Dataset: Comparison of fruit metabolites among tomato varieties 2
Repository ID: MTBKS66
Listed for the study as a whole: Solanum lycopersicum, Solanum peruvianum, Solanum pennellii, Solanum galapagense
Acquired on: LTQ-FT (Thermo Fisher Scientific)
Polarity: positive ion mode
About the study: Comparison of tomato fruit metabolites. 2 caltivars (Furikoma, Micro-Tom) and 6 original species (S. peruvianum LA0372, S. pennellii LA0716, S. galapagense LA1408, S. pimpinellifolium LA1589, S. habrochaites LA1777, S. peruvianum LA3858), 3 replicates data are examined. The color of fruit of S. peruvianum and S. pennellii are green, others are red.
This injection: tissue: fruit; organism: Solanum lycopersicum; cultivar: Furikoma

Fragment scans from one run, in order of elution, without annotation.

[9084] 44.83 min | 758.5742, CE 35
Peak m/z & height \\
320.238 & 42 \\
419.296 & 125 \\
478.511 & 327 \\
496.324 & 254 \\
501.256 & 76 \\
502.444 & 999 \\
520.400 & 34 \\
575.286 & 394 \\

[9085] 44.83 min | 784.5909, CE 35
Peak m/z & height \\
500.333 & 504 \\
502.477 & 794 \\
503.410 & 259 \\
504.578 & 784 \\
506.251 & 338 \\
520.210 & 880 \\
522.436 & 999 \\
524.565 & 498 \\
643.451 & 945 \\
766.440 & 524 \\

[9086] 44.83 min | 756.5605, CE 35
Peak m/z & height \\
419.495 & 243 \\
472.353 & 286 \\
478.655 & 999 \\
496.578 & 420 \\
499.969 & 459 \\
599.453 & 125 \\
615.650 & 282 \\
737.485 & 110 \\
738.653 & 490 \\

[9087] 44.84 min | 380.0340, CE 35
Peak m/z & height \\
311.911 & 999 \\

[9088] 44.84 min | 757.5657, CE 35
Peak m/z & height \\
479.200 & 323 \\
496.420 & 289 \\
497.437 & 201 \\
500.225 & 249 \\
502.018 & 204 \\
518.059 & 105 \\
577.300 & 166 \\
738.824 & 311 \\
739.512 & 999 \\
740.129 & 181 \\

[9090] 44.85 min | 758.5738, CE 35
Peak m/z & height \\
455.297 & 151 \\
478.527 & 754 \\
480.508 & 63 \\
496.276 & 999 \\
501.331 & 72 \\
502.417 & 794 \\
624.461 & 80 \\
646.625 & 38 \\
712.147 & 59 \\

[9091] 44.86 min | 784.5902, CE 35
Peak m/z & height \\
502.412 & 774 \\
504.316 & 666 \\
518.132 & 364 \\
520.279 & 790 \\
522.330 & 999 \\
553.426 & 645 \\
559.582 & 268 \\
686.556 & 185 \\
701.411 & 316 \\
723.346 & 375 \\

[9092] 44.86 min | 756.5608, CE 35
Peak m/z & height \\
478.296 & 431 \\
496.190 & 999 \\
500.522 & 605 \\
502.535 & 109 \\
518.418 & 221 \\
573.752 & 82 \\
599.544 & 85 \\
600.364 & 94 \\
727.552 & 117 \\
734.139 & 224 \\

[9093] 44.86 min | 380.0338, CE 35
Peak m/z & height \\
311.964 & 999 \\

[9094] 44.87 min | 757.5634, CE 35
Peak m/z & height \\
247.056 & 311 \\
331.245 & 149 \\
345.141 & 202 \\
461.348 & 329 \\
478.243 & 587 \\
496.317 & 999 \\
500.365 & 657 \\
501.062 & 222 \\
574.627 & 175 \\
628.908 & 141 \\

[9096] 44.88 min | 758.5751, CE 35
Peak m/z & height \\
407.337 & 58 \\
478.444 & 538 \\
479.283 & 68 \\
495.946 & 234 \\
496.592 & 462 \\
500.326 & 83 \\
502.236 & 999 \\
575.540 & 61 \\
611.476 & 63 \\
659.578 & 90 \\

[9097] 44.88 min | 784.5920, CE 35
Peak m/z & height \\
443.464 & 109 \\
500.274 & 162 \\
502.266 & 730 \\
504.354 & 999 \\
520.432 & 407 \\
522.480 & 589 \\
602.841 & 261 \\
643.781 & 101 \\
665.172 & 117 \\
738.159 & 99 \\
